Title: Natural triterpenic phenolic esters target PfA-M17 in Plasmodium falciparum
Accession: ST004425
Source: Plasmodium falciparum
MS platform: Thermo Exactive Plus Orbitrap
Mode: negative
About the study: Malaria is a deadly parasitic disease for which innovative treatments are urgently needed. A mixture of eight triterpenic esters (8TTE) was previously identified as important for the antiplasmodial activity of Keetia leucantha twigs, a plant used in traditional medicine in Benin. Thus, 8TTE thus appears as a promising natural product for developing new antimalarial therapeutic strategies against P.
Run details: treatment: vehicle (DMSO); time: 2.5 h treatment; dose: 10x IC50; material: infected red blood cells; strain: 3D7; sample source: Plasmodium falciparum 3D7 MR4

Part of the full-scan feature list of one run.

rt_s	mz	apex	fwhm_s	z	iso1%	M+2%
1196	582.450	5.8e6	4	1	33	-
1196	352.250	5.7e6	12	1	22	-
1196	336.201	5.5e6	6	-	-	-
1197	292.194	1.2e7	5	1	14	5
1197	461.361	9.9e6	3	1	26	-
1197	514.423	5.2e6	4	1	30	-
1199	343.261	1.9e7	6	1	20	2
1199	282.208	8.1e7	5	1	18	1
1199	332.245	8.3e6	5	1	19	-
1199	383.256	5.5e6	7	1	23	-
1200	357.240	1.1e7	5	1	18	-
1200	277.181	8.8e6	5	1	17	-
1200	546.429	7.7e6	4	1	35	6
1201	263.213	2.2e7	4	1	17	-
1204	325.250	1.2e8	4	1	20	2
1204	340.250	3.4e7	4	1	21	2
1204	427.282	5.7e6	9	1	23	-
1204	265.229	1.6e7	4	1	16	-
1205	328.213	1.1e7	5	1	17	-
1206	299.234	1.8e7	7	1	17	-
1206	335.211	5.0e6	7	1	15	33
1207	324.219	1.9e7	5	1	20	-
1207	368.245	8.0e6	6	1	21	-
1208	399.323	7.4e6	11	1	24	-
1209	425.303	2.2e7	6	1	25	3
1211	351.266	3.0e7	6	1	22	2
1211	284.223	1.7e7	7	1	17	-
1212	371.328	5.8e6	6	1	24	-
1212	438.359	1.3e7	7	1	29	4
1213	342.229	3.7e7	6	1	21	2
1214	279.208	8.5e6	8	1	16	-
1217	326.234	2.0e8	5	1	20	2
1217	369.276	2.1e7	6	1	23	2
1217	266.213	9.0e6	6	1	17	-
1217	299.234	2.2e7	6	1	17	-
1218	359.256	6.0e7	5	1	21	2
1219	413.303	2.3e7	9	1	24	-
1219	389.258	5.0e6	8	1	20	31
1220	265.148	3.2e7	4	1	13	5
1222	397.271	7.8e6	6	1	23	-
1223	357.276	2.1e7	5	1	22	2
1223	392.245	6.2e6	4	1	25	-
1223	346.260	5.7e6	5	1	20	-
1223	353.282	5.3e6	11	1	21	-
1224	399.287	2.5e7	6	1	23	2
1224	339.266	7.7e6	5	1	21	-
1226	263.166	6.1e6	11	1	17	-
1228	270.208	4.3e7	5	1	16	1
1228	423.324	9.1e6	7	1	26	3
1230	267.208	5.0e6	6	1	16	-
1231	425.303	5.5e6	8	1	26	-
1231	351.266	1.2e7	5	1	22	2
1231	344.245	6.5e6	5	1	19	7
1233	354.266	5.2e6	11	1	22	-
1238	357.277	8.9e6	6	1	20	-
1238	430.282	7.2e6	5	1	25	4
1239	413.303	1.7e7	6	1	24	2
1240	483.345	5.1e6	6	1	28	4
1241	385.308	3.5e7	5	1	24	3
1241	412.271	2.1e7	5	1	25	3
1242	284.224	5.6e6	5	1	17	-
1246	523.376	6.0e6	6	1	31	6
1246	428.350	5.2e6	6	1	25	-
1249	345.276	6.6e7	5	1	21	2
1249	441.334	1.1e7	6	1	25	4
1251	421.308	5.3e6	5	1	24	-
1253	428.314	2.3e7	6	1	24	3
1256	281.224	1.3e7	6	1	16	-
1257	467.350	6.8e6	7	1	27	5
1259	401.303	2.4e7	5	1	23	3
1259	377.258	9.0e6	6	1	21	31
1259	433.309	6.3e6	6	1	22	5
1259	341.281	5.4e6	6	1	20	-
1260	371.292	3.8e7	4	1	22	2
1260	293.180	6.6e6	4	1	16	5
1260	400.307	7.4e6	5	-	-	-
1262	284.224	4.8e7	5	1	18	1
1263	354.266	6.4e6	7	1	22	-
1264	344.245	9.0e6	6	1	16	-
1264	465.334	5.2e6	5	1	28	4
1267	397.308	1.9e7	6	1	26	2
1269	337.287	1.3e7	12	-	-	-
1269	413.376	1.5e7	5	1	27	3
1269	415.318	1.0e7	6	1	25	6
1270	283.239	5.5e7	5	1	17	1
1270	345.257	5.2e6	5	1	19	5
1275	400.308	2.8e7	5	1	23	3
1275	263.166	1.7e7	7	1	18	1
1275	270.208	5.6e6	5	1	16	-
1276	674.184	8.5e6	10	1	41	10
1276	467.350	1.0e7	5	1	28	4
1281	374.256	6.4e6	6	1	24	-
1282	413.376	1.8e7	7	1	27	3
1284	371.292	6.0e6	5	1	21	-
1284	397.308	5.1e6	10	1	25	-
1284	483.345	7.2e6	6	1	28	4
1285	272.223	6.3e6	5	1	16	-
1286	415.318	9.0e7	6	1	25	4
1287	391.274	2.1e7	6	1	22	31
1287	355.297	1.9e7	6	1	22	2
1292	483.381	5.5e6	5	1	29	5
1294	427.391	7.6e7	6	1	28	4
1294	489.409	1.5e7	6	1	26	4
1301	413.376	1.8e7	6	1	29	3
1302	483.381	5.9e6	6	1	28	4
1303	284.224	1.2e7	5	1	17	1
1305	413.303	5.2e6	6	1	24	3
1307	255.233	1.1e7	8	1	17	-
1317	427.391	8.7e7	6	1	28	4
1317	489.409	1.7e7	6	1	25	4
1317	400.308	6.4e6	10	1	23	3
1318	415.319	2.2e7	5	1	24	3
1318	397.308	9.3e6	5	1	25	3
1319	355.297	6.1e6	6	1	21	2
1329	401.339	9.8e6	7	1	24	3
1330	473.284	1.3e7	6	1	31	5
1341	345.277	7.4e6	6	1	24	2
